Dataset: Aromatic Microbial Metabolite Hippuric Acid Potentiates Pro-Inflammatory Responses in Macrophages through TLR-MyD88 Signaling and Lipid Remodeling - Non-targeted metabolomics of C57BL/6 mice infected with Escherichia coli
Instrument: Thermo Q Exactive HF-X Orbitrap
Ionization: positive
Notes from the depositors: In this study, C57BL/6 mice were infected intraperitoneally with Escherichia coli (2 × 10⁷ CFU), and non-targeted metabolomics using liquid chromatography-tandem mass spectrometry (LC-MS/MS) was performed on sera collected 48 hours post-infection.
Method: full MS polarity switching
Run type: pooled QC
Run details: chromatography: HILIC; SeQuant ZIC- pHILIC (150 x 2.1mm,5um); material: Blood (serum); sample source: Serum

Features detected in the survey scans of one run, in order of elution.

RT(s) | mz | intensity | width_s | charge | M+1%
531 | 115.0506 | 1.6e6 | 12 | - | -
531 | 219.0271 | 1.2e6 | 15 | - | -
531 | 88.1124 | 5.6e5 | 18 | - | -
532 | 311.1243 | 4.8e6 | 9 | - | -
532 | 458.1684 | 4.4e6 | 9 | 1 | 18
532 | 383.1167 | 2.2e6 | 16 | - | -
532 | 374.0926 | 1.5e6 | 9 | - | -
532 | 390.1059 | 1.1e6 | 8 | - | -
532 | 91.0523 | 7.7e5 | 11 | - | -
533 | 391.1025 | 4.7e6 | 9 | - | -
533 | 307.0267 | 2.9e6 | 8 | - | -
533 | 87.0791 | 1.7e6 | 12 | - | -
533 | 281.0305 | 1.3e6 | 10 | - | -
534 | 130.0503 | 5.4e6 | 3 | - | -
534 | 132.0837 | 4.8e6 | 13 | - | -
534 | 234.0776 | 2.5e6 | 10 | - | -
534 | 112.0232 | 4.6e5 | 7 | - | -
535 | 83.0606 | 2.0e6 | 11 | - | -
535 | 385.0042 | 1.1e6 | 6 | - | -
535 | 172.1167 | 7.3e5 | 140 | - | -
535 | 213.0939 | 6.2e5 | 10 | - | -
536 | 191.1031 | 2.2e6 | 6 | - | -
536 | 261.1451 | 1.8e6 | 7 | - | -
538 | 219.0981 | 5.9e6 | 9 | 1 | 12
538 | 189.1239 | 3.3e6 | 8 | - | -
538 | 217.1301 | 2.3e6 | 9 | - | -
538 | 288.0754 | 2.3e6 | 8 | - | -
538 | 308.0916 | 5.8e5 | 18 | - | -
538 | 300.2021 | 4.2e5 | 8 | - | -
539 | 712.8318 | 2.6e6 | 9 | 2 | 78
539 | 128.0711 | 6.0e5 | 39 | - | -
539 | 310.0570 | 3.8e5 | 6 | - | -
540 | 88.0760 | 3.6e6 | 18 | - | -
540 | 147.0903 | 2.7e6 | 6 | - | -
540 | 146.9809 | 5.1e5 | 6 | - | -
541 | 348.0907 | 8.8e5 | 11 | - | -
541 | 225.0543 | 7.8e5 | 15 | - | -
541 | 74.0603 | 4.1e5 | 6 | - | -
542 | 112.0873 | 5.3e5 | 114 | - | -
543 | 326.1087 | 1.3e6 | 10 | - | -
